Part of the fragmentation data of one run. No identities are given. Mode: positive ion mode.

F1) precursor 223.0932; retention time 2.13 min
183.106 | 8; 223.093 | 999

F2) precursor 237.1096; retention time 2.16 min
125.090 | 38; 141.048 | 30; 150.966 | 35; 153.054 | 35; 161.070 | 40;
165.895 | 53; 167.080 | 58; 169.048 | 28; 177.062 | 35; 180.088 | 36;
181.081 | 26; 181.983 | 46; 192.139 | 30; 195.059 | 51; 208.058 | 51;
209.003 | 28; 214.916 | 28; 220.066 | 26; 220.106 | 28; 237.109 | 999

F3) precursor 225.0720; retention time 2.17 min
99.076 | 70; 103.944 | 42; 109.063 | 63; 116.981 | 42; 120.082 | 51;
121.060 | 38; 123.079 | 34; 129.093 | 47; 135.120 | 66; 149.061 | 51;
149.093 | 72; 151.101 | 47; 153.085 | 70; 161.095 | 63; 161.129 | 38;
165.083 | 72; 166.084 | 40; 166.130 | 61; 167.073 | 59; 167.124 | 78;
168.056 | 72; 179.024 | 49; 181.071 | 55; 183.138 | 36; 189.123 | 38;
192.969 | 40; 207.108 | 63; 209.106 | 38; 212.069 | 40; 220.961 | 55;
223.091 | 110; 225.074 | 999

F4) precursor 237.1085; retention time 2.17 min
95.062 | 60; 99.039 | 41; 101.059 | 64; 152.942 | 106; 164.066 | 64;
172.039 | 60; 172.062 | 92; 185.057 | 62; 190.051 | 55; 190.118 | 51;
197.892 | 48; 198.051 | 127; 203.063 | 62; 208.070 | 51; 213.067 | 67;
218.076 | 51; 219.051 | 62; 220.063 | 48; 220.103 | 37; 221.112 | 92;
227.099 | 62; 237.109 | 999

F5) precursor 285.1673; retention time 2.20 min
90.942 | 75; 104.101 | 64; 109.062 | 75; 116.066 | 87; 125.059 | 136;
127.065 | 69; 137.056 | 104; 151.035 | 81; 152.034 | 69; 153.090 | 64;
154.097 | 69; 156.978 | 64; 159.039 | 78; 172.038 | 66; 182.049 | 72;
184.056 | 72; 184.076 | 90; 193.041 | 64; 200.077 | 75; 201.080 | 64;
215.018 | 75; 222.160 | 66; 230.101 | 66; 237.114 | 124; 238.164 | 84;
239.063 | 130; 249.151 | 136; 251.130 | 144; 253.086 | 130; 267.122 | 81;
267.158 | 98; 267.199 | 81; 268.083 | 101; 283.149 | 378; 283.265 | 78;
285.165 | 999

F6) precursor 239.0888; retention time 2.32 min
99.051 | 48; 109.066 | 46; 111.072 | 39; 129.014 | 43; 147.081 | 53;
151.023 | 71; 155.106 | 57; 160.104 | 55; 163.069 | 117; 164.103 | 55;
165.088 | 107; 171.032 | 69; 177.123 | 62; 178.084 | 46; 179.107 | 71;
180.065 | 48; 181.052 | 48; 181.113 | 53; 183.048 | 55; 187.104 | 62;
188.074 | 48; 192.083 | 75; 196.066 | 48; 203.039 | 55; 203.101 | 57;
205.126 | 41; 214.053 | 66; 219.025 | 50; 221.009 | 59; 221.108 | 43;
222.152 | 39; 223.097 | 57; 223.129 | 46; 234.090 | 62; 239.089 | 999

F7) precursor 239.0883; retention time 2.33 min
97.064 | 465; 99.038 | 999; 123.049 | 441; 124.031 | 674; 125.090 | 720;
126.024 | 766; 128.057 | 581; 137.094 | 720; 140.044 | 650; 141.087 | 465;
147.085 | 650; 151.117 | 488; 153.134 | 465; 155.098 | 465; 157.029 | 604;
160.074 | 465; 162.127 | 604; 163.019 | 604; 163.121 | 650; 175.073 | 674;
181.048 | 557; 181.107 | 511; 187.112 | 836; 192.051 | 604; 193.084 | 743;
194.156 | 511; 197.118 | 650; 202.061 | 488; 203.064 | 557; 207.060 | 627;
207.118 | 465; 211.143 | 534; 217.078 | 604; 222.127 | 813; 223.066 | 581;
223.130 | 627

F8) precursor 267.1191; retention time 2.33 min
109.095 | 65; 125.056 | 75; 137.051 | 48; 143.100 | 54; 149.095 | 75;
153.003 | 37; 157.086 | 94; 159.077 | 50; 160.992 | 60; 161.060 | 50;
163.036 | 54; 173.060 | 50; 185.054 | 46; 185.116 | 52; 188.090 | 56;
189.048 | 62; 192.070 | 94; 196.095 | 62; 206.089 | 81; 207.041 | 52;
223.095 | 73; 224.134 | 40; 229.073 | 40; 231.103 | 46; 244.011 | 48;
246.070 | 58; 247.070 | 44; 249.077 | 106; 249.101 | 77; 249.122 | 81;
249.155 | 40; 250.142 | 40; 251.171 | 40; 265.106 | 77; 265.141 | 48;
267.121 | 999

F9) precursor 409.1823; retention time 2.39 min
85.026 | 29; 124.036 | 26; 127.031 | 35; 171.062 | 22; 192.079 | 22;
196.063 | 20; 204.075 | 20; 205.085 | 29; 206.786 | 22; 209.077 | 126;
211.095 | 35; 223.094 | 25; 225.046 | 21; 227.094 | 20; 229.129 | 21;
231.102 | 35; 245.086 | 20; 245.132 | 20; 249.113 | 61; 250.070 | 45;
268.098 | 20; 278.198 | 35; 283.075 | 29; 287.147 | 21; 293.128 | 20;
299.139 | 20; 349.146 | 22; 349.183 | 74; 373.178 | 22; 391.192 | 20;
407.190 | 479; 409.182 | 999

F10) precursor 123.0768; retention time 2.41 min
79.060 | 95; 105.067 | 51; 108.901 | 70; 113.960 | 124; 123.077 | 999

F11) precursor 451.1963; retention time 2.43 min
124.048 | 269; 137.058 | 319; 147.020 | 285; 147.119 | 327; 155.072 | 545;
163.065 | 344; 165.047 | 269; 167.073 | 999; 175.067 | 310; 193.084 | 285;
196.103 | 277; 203.123 | 277; 210.070 | 269; 233.095 | 386; 233.111 | 327;
237.104 | 386; 249.109 | 369; 251.102 | 310; 253.141 | 495; 259.099 | 285;
265.119 | 420; 279.119 | 394; 281.134 | 965; 283.162 | 369; 293.135 | 285;
301.080 | 260; 301.107 | 436; 307.118 | 420; 343.096 | 327; 347.148 | 822;
348.157 | 428; 359.143 | 378; 371.178 | 269; 403.102 | 269; 412.107 | 269;
421.186 | 822

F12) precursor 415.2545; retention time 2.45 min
89.055 | 514; 133.083 | 999; 177.109 | 495; 195.064 | 44; 216.117 | 94;
239.152 | 63; 247.076 | 40; 265.165 | 42; 283.174 | 53; 327.201 | 48;
413.217 | 243; 415.257 | 681

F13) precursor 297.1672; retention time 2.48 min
95.082 | 63; 97.022 | 38; 99.037 | 44; 111.076 | 37; 121.040 | 41;
123.117 | 37; 126.100 | 37; 143.094 | 49; 149.094 | 51; 151.105 | 62;
152.076 | 44; 154.046 | 40; 165.075 | 44; 168.143 | 47; 183.138 | 43;
188.993 | 38; 196.023 | 56; 201.040 | 37; 201.096 | 38; 205.096 | 41;
209.126 | 85; 213.043 | 37; 221.113 | 60; 222.016 | 38; 235.071 | 38;
236.104 | 40; 239.160 | 90; 248.128 | 41; 261.148 | 44; 267.094 | 47;
279.125 | 103; 279.174 | 40; 281.143 | 93; 287.081 | 68; 295.158 | 132;
297.167 | 999

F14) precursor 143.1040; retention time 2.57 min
83.080 | 261; 97.096 | 346; 107.082 | 85; 125.093 | 999; 143.105 | 624

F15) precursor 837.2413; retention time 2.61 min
156.009 | 172; 249.111 | 84; 267.122 | 69; 285.021 | 999; 286.023 | 128;
287.018 | 388

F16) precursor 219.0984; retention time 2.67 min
115.060 | 58; 131.087 | 47; 143.124 | 43; 146.027 | 39; 147.039 | 45;
147.112 | 80; 156.138 | 56; 157.064 | 41; 158.069 | 52; 159.086 | 74;
174.064 | 182; 175.068 | 49; 177.097 | 54; 179.001 | 80; 179.066 | 64;
184.071 | 47; 186.071 | 56; 188.075 | 37; 189.054 | 35; 189.091 | 196;
190.094 | 39; 191.109 | 64; 192.096 | 47; 193.077 | 41; 197.011 | 35;
198.073 | 78; 199.149 | 39; 200.057 | 45; 201.063 | 80; 201.089 | 70;
207.071 | 54; 219.099 | 999

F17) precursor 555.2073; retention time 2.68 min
167.068 | 210; 168.074 | 49; 181.048 | 999; 181.084 | 187; 182.051 | 77;
193.083 | 66; 199.058 | 82; 213.116 | 46; 249.112 | 70; 267.157 | 275;
268.164 | 81; 309.168 | 114; 311.113 | 43; 325.090 | 105; 343.106 | 224;
344.108 | 62; 405.189 | 71; 553.291 | 41

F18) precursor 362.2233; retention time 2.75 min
80.049 | 210; 89.056 | 349; 102.060 | 93; 124.073 | 87; 133.082 | 999;
143.108 | 84; 151.030 | 131; 151.122 | 79; 155.093 | 76; 163.075 | 79;
163.112 | 128; 165.107 | 82; 167.065 | 82; 175.118 | 101; 177.108 | 319;
179.068 | 101; 181.047 | 93; 183.081 | 84; 191.069 | 82; 195.114 | 84;
199.081 | 101; 220.060 | 90; 221.137 | 142; 227.147 | 76; 230.159 | 76;
232.072 | 79; 237.152 | 79; 245.127 | 95; 273.220 | 90; 299.090 | 101;
299.190 | 90; 309.170 | 174; 325.205 | 128; 325.242 | 128; 343.116 | 147;
362.218 | 122

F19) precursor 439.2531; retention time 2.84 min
89.054 | 342; 120.040 | 78; 133.082 | 423; 135.071 | 88; 140.110 | 100;
144.075 | 492; 151.077 | 93; 166.089 | 266; 175.096 | 117; 177.110 | 378;
179.062 | 83; 188.099 | 342; 189.094 | 76; 205.083 | 95; 209.120 | 88;
221.142 | 97; 223.086 | 76; 232.127 | 76; 243.110 | 100; 249.116 | 90;
254.161 | 114; 265.101 | 81; 265.141 | 90; 267.133 | 97; 279.129 | 105;
363.186 | 124; 375.195 | 83; 391.211 | 86; 403.128 | 83; 405.194 | 86;
412.155 | 97; 420.250 | 93; 437.182 | 321; 437.217 | 659; 437.252 | 999

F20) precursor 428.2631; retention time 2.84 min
80.049 | 345; 89.055 | 800; 102.063 | 272; 120.075 | 90; 124.076 | 154;
125.092 | 154; 133.083 | 999; 137.094 | 76; 149.094 | 113; 151.073 | 92;
155.100 | 184; 177.111 | 411; 199.102 | 73; 199.127 | 198; 215.144 | 87;
217.131 | 87; 239.156 | 132; 243.112 | 83; 249.108 | 109; 256.111 | 78;
273.143 | 104; 276.158 | 99; 293.168 | 113; 317.144 | 76; 334.184 | 94;
348.224 | 73; 353.223 | 80; 368.216 | 99; 373.163 | 90; 374.121 | 120;
374.221 | 78; 391.217 | 94; 413.127 | 73; 425.251 | 83; 426.213 | 180;
426.253 | 142

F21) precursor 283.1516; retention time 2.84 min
97.060 | 48; 99.045 | 38; 119.083 | 53; 123.075 | 38; 123.113 | 24;
125.056 | 25; 135.079 | 28; 137.091 | 27; 143.105 | 27; 147.121 | 24;
149.115 | 25; 151.071 | 43; 153.088 | 29; 156.008 | 44; 161.059 | 27;
165.053 | 25; 165.087 | 60; 171.030 | 25; 177.094 | 38; 177.114 | 26;
178.060 | 25; 179.101 | 31; 181.993 | 25; 183.102 | 116; 184.112 | 30;
202.092 | 27; 205.131 | 41; 206.141 | 28; 209.082 | 25; 229.122 | 31;
243.142 | 31; 271.051 | 29; 275.122 | 28; 281.139 | 82; 281.167 | 53;
283.151 | 999

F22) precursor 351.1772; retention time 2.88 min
110.035 | 12; 126.094 | 12; 141.089 | 15; 151.069 | 13; 166.076 | 11;
193.071 | 12; 194.088 | 17; 197.072 | 12; 205.123 | 20; 209.081 | 16;
213.109 | 15; 223.131 | 15; 235.086 | 15; 237.112 | 27; 254.099 | 12;
266.130 | 15; 267.100 | 12; 268.150 | 14; 268.279 | 14; 272.135 | 12;
291.160 | 18; 293.179 | 14; 301.068 | 16; 305.129 | 13; 307.161 | 12;
314.193 | 13; 315.191 | 17; 317.206 | 14; 318.183 | 19; 331.172 | 18;
333.153 | 15; 334.173 | 16; 335.179 | 20; 335.220 | 29; 349.192 | 93;
351.178 | 999

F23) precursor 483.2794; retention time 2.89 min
89.056 | 444; 109.064 | 118; 133.084 | 471; 137.061 | 106; 144.075 | 313;
151.107 | 118; 155.102 | 170; 166.086 | 358; 177.058 | 115; 177.113 | 128;
188.102 | 516; 199.130 | 143; 210.116 | 371; 225.147 | 279; 232.133 | 161;
240.099 | 134; 267.152 | 137; 277.103 | 103; 283.151 | 386; 315.117 | 140;
327.178 | 146; 351.184 | 134; 358.070 | 152; 372.105 | 112; 397.211 | 109;
407.207 | 103; 409.236 | 122; 425.216 | 128; 445.273 | 170; 463.252 | 134;
464.255 | 109; 465.143 | 115; 467.244 | 152; 480.239 | 273; 481.250 | 987;
481.272 | 999

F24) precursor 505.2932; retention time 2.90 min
87.042 | 100; 89.055 | 719; 131.048 | 98; 131.061 | 139; 133.082 | 999;
143.104 | 168; 144.074 | 476; 166.090 | 294; 177.111 | 539; 181.043 | 133;
188.101 | 713; 199.125 | 153; 210.111 | 233; 211.166 | 112; 221.138 | 298;
229.086 | 100; 232.130 | 321; 233.077 | 184; 243.150 | 114; 276.164 | 141;
279.128 | 90; 287.149 | 98; 293.134 | 235; 293.183 | 196; 295.115 | 190;
309.192 | 231; 451.185 | 92; 483.262 | 92; 502.260 | 202; 505.286 | 206

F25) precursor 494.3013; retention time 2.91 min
87.038 | 303; 89.056 | 758; 107.068 | 63; 107.082 | 86; 123.037 | 91;
124.077 | 273; 133.083 | 999; 146.085 | 93; 151.036 | 93; 155.100 | 121;
171.098 | 99; 175.096 | 68; 177.083 | 65; 177.111 | 572; 188.098 | 69;
195.094 | 63; 199.125 | 253; 221.138 | 303; 233.078 | 268; 259.158 | 71;
265.163 | 66; 281.135 | 324; 283.154 | 435; 284.157 | 124; 285.065 | 65;
301.099 | 167; 335.161 | 74; 341.168 | 104; 371.226 | 78; 386.220 | 89;
447.144 | 68; 459.233 | 63; 459.274 | 84; 491.260 | 286; 492.196 | 94;
492.282 | 122

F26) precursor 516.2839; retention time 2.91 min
89.049 | 25; 117.086 | 24; 133.087 | 38; 144.074 | 32; 166.085 | 32;
169.045 | 21; 183.103 | 19; 184.073 | 28; 193.159 | 41; 203.099 | 19;
207.135 | 24; 209.154 | 22; 211.167 | 22; 233.077 | 103; 254.141 | 31;
295.214 | 21; 304.152 | 20; 305.099 | 31; 305.133 | 97; 307.119 | 53;
307.152 | 127; 308.157 | 27; 309.168 | 43; 310.173 | 24; 329.172 | 29;
371.114 | 26; 464.303 | 20; 471.531 | 25; 505.286 | 24; 505.315 | 22;
505.793 | 24; 506.284 | 21; 513.278 | 63; 513.782 | 55; 514.277 | 27;
516.283 | 999

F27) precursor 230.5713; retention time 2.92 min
105.029 | 999; 106.033 | 95; 145.015 | 99; 149.057 | 315; 150.062 | 163;
160.990 | 127; 163.026 | 171; 179.002 | 302; 181.036 | 213; 184.001 | 58;
197.010 | 337; 207.053 | 201; 215.020 | 442; 225.064 | 131

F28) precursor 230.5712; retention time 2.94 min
105.029 | 999; 106.033 | 113; 149.057 | 224; 150.058 | 74; 160.987 | 108;
163.025 | 195; 179.002 | 310; 181.037 | 134; 197.009 | 276; 198.022 | 41;
207.053 | 246; 212.098 | 61; 215.021 | 452; 225.065 | 191

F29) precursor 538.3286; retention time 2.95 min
80.049 | 210; 87.038 | 108; 89.056 | 666; 124.075 | 256; 125.058 | 135;
131.065 | 95; 133.084 | 999; 134.086 | 119; 146.091 | 182; 151.036 | 112;
155.097 | 500; 163.074 | 112; 175.092 | 104; 177.112 | 508; 197.117 | 138;
199.125 | 123; 207.140 | 106; 221.137 | 364; 229.091 | 121; 233.076 | 154;
243.151 | 171; 267.156 | 93; 268.157 | 104; 279.116 | 102; 307.150 | 97;
309.139 | 140; 325.165 | 138; 327.142 | 108; 337.109 | 116; 351.156 | 110;
468.246 | 104; 484.200 | 102; 535.264 | 218; 535.282 | 207; 536.232 | 99;
536.277 | 142

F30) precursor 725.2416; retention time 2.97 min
79.050 | 30; 142.117 | 35; 181.051 | 31; 183.108 | 28; 251.088 | 56;
287.165 | 38; 335.185 | 32; 337.206 | 32; 351.186 | 142; 351.218 | 171;
353.195 | 45; 367.210 | 96; 381.182 | 33; 381.223 | 31; 383.192 | 32;
394.182 | 36; 395.203 | 66; 407.119 | 39; 409.208 | 28; 411.197 | 43;
412.247 | 44; 413.213 | 29; 425.250 | 32; 427.280 | 43; 454.234 | 35;
479.216 | 36; 551.330 | 34; 557.914 | 40; 563.190 | 28; 593.326 | 33;
594.358 | 29; 672.185 | 38; 686.907 | 28; 702.514 | 43; 722.367 | 38;
725.240 | 999

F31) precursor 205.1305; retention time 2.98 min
81.063 | 56; 99.040 | 53; 105.027 | 87; 144.031 | 71; 147.066 | 77;
149.055 | 59; 149.100 | 80; 152.061 | 105; 162.090 | 136; 165.063 | 77;
178.118 | 325; 179.063 | 124; 183.087 | 80; 184.092 | 124; 187.107 | 53;
194.083 | 164; 195.091 | 111; 196.122 | 90; 203.080 | 68; 205.127 | 999

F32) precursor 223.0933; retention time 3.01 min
85.058 | 65; 87.041 | 68; 113.057 | 105; 121.100 | 65; 123.077 | 76;
135.092 | 51; 136.047 | 57; 136.073 | 59; 138.048 | 76; 141.104 | 116;
145.061 | 59; 145.100 | 45; 148.094 | 68; 149.044 | 99; 151.119 | 82;
159.969 | 71; 163.106 | 68; 164.055 | 65; 164.141 | 51; 165.017 | 68;
165.083 | 51; 176.101 | 102; 176.139 | 68; 181.093 | 65; 184.091 | 45;
185.092 | 74; 188.114 | 71; 204.101 | 88; 205.118 | 68; 210.111 | 76;
223.095 | 999

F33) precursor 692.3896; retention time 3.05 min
107.048 | 38; 144.071 | 61; 165.089 | 89; 181.051 | 40; 205.083 | 41;
209.147 | 36; 210.113 | 42; 255.079 | 37; 295.147 | 37; 333.168 | 46;
334.173 | 39; 335.184 | 54; 337.200 | 47; 346.246 | 38; 347.148 | 35;
351.178 | 65; 351.210 | 106; 363.186 | 63; 365.126 | 34; 365.182 | 52;
367.206 | 50; 379.166 | 48; 379.201 | 40; 383.209 | 71; 473.096 | 53;
473.331 | 46; 507.151 | 51; 522.152 | 38; 578.755 | 35; 645.131 | 56;
681.411 | 38; 686.304 | 40; 689.359 | 56; 689.899 | 86; 690.409 | 85;
692.388 | 999

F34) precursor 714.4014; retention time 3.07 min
133.081 | 59; 149.060 | 54; 153.093 | 57; 166.088 | 91; 283.127 | 55;
298.148 | 54; 300.128 | 54; 347.149 | 90; 349.165 | 106; 351.222 | 84;
357.179 | 82; 363.176 | 57; 365.195 | 104; 368.220 | 84; 369.227 | 88;
377.238 | 57; 383.202 | 91; 388.733 | 58; 391.176 | 68; 393.226 | 86;
401.148 | 68; 407.232 | 58; 411.256 | 65; 435.223 | 57; 449.216 | 66;
498.162 | 70; 506.875 | 59; 573.250 | 54; 588.293 | 68; 616.728 | 61;
711.272 | 115; 711.392 | 191; 712.260 | 59; 712.382 | 54; 712.421 | 100;
714.400 | 999

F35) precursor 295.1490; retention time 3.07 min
83.080 | 73; 99.042 | 51; 111.073 | 48; 122.102 | 38; 127.108 | 88;
133.097 | 37; 135.079 | 55; 165.093 | 59; 165.129 | 70; 167.103 | 51;
171.111 | 51; 173.180 | 38; 181.085 | 56; 183.108 | 68; 190.073 | 40;
191.103 | 44; 195.099 | 49; 206.080 | 37; 207.136 | 48; 209.119 | 61;
217.158 | 56; 239.082 | 59; 245.168 | 44; 246.105 | 40; 249.182 | 38;
259.136 | 37; 264.149 | 44; 266.134 | 39; 275.130 | 87; 276.114 | 49;
277.113 | 42; 277.180 | 75; 293.142 | 73; 293.172 | 113; 293.214 | 44;
295.151 | 999

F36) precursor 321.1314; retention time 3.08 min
81.063 | 55; 107.043 | 33; 120.088 | 38; 123.038 | 55; 123.079 | 55;
127.070 | 46; 133.098 | 42; 136.082 | 45; 137.055 | 38; 139.074 | 33;
141.027 | 44; 149.096 | 38; 159.115 | 40; 161.070 | 36; 206.097 | 58;
209.085 | 42; 223.067 | 40; 224.080 | 40; 227.134 | 42; 230.105 | 45;
231.139 | 34; 233.113 | 49; 241.157 | 33; 243.112 | 46; 248.079 | 37;
261.155 | 44; 263.081 | 34; 265.168 | 44; 275.132 | 37; 283.168 | 42;
287.039 | 37; 294.122 | 34; 311.140 | 34; 319.115 | 105; 319.148 | 130;
321.132 | 999

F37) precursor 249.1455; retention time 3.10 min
79.051 | 13; 109.062 | 8; 111.109 | 9; 112.986 | 10; 137.057 | 9;
149.098 | 18; 160.069 | 15; 162.102 | 9; 163.112 | 12; 167.080 | 19;
180.051 | 12; 180.087 | 26; 181.068 | 10; 184.006 | 11; 185.076 | 12;
188.143 | 11; 189.066 | 12; 190.075 | 14; 197.014 | 13; 203.094 | 13;
205.163 | 17; 207.096 | 16; 207.835 | 8; 213.126 | 13; 216.088 | 15;
219.029 | 17; 220.095 | 10; 227.054 | 16; 227.089 | 20; 227.113 | 32;
227.288 | 17; 228.118 | 11; 230.182 | 15; 232.100 | 8; 233.116 | 25;
249.146 | 999

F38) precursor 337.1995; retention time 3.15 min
99.040 | 8; 107.083 | 13; 124.074 | 8; 125.093 | 10; 132.081 | 7;
133.099 | 9; 148.089 | 8; 150.092 | 9; 151.077 | 9; 151.110 | 7;
152.067 | 8; 153.124 | 8; 159.097 | 8; 163.108 | 12; 165.065 | 9;
171.085 | 10; 179.150 | 8; 191.070 | 16; 191.128 | 7; 194.100 | 8;
215.106 | 10; 221.118 | 8; 249.114 | 10; 252.124 | 8; 271.187 | 8;
275.068 | 8; 277.186 | 8; 291.160 | 21; 299.110 | 7; 301.174 | 9;
309.097 | 8; 319.186 | 8; 321.219 | 8; 335.182 | 168; 335.236 | 10;
337.199 | 999

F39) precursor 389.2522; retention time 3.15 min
105.056 | 42; 123.038 | 28; 139.072 | 31; 141.102 | 32; 158.131 | 35;
163.106 | 34; 167.066 | 57; 172.129 | 53; 181.122 | 67; 183.132 | 30;
205.127 | 51; 221.155 | 32; 222.206 | 40; 226.116 | 29; 233.182 | 30;
244.157 | 31; 254.191 | 31; 255.139 | 31; 277.077 | 37; 293.122 | 29;
293.157 | 34; 300.102 | 33; 304.164 | 29; 325.160 | 30; 333.166 | 41;
337.104 | 43; 345.177 | 31; 347.269 | 35; 348.160 | 37; 351.255 | 60;
352.144 | 35; 353.221 | 39; 369.128 | 57; 387.180 | 55; 387.234 | 37;
389.252 | 999

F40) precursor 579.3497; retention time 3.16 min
80.049 | 66; 133.082 | 142; 144.074 | 87; 155.098 | 146; 157.144 | 64;
177.113 | 146; 184.072 | 61; 192.102 | 66; 199.125 | 72; 217.124 | 72;
221.145 | 90; 243.147 | 69; 263.126 | 72; 265.137 | 70; 287.177 | 58;
293.172 | 67; 321.171 | 75; 324.149 | 56; 333.172 | 61; 337.105 | 363;
349.197 | 76; 351.177 | 59; 365.137 | 75; 366.137 | 110; 367.177 | 128;
367.219 | 69; 405.233 | 61; 446.194 | 58; 513.164 | 82; 543.336 | 73;
559.291 | 64; 562.413 | 69; 576.320 | 114; 577.236 | 93; 577.333 | 479;
579.346 | 999

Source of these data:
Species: Homo sapiens
Mass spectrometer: maXis
Sample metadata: material: skin; clinical group: healthy
Dataset: DrugMetabolism
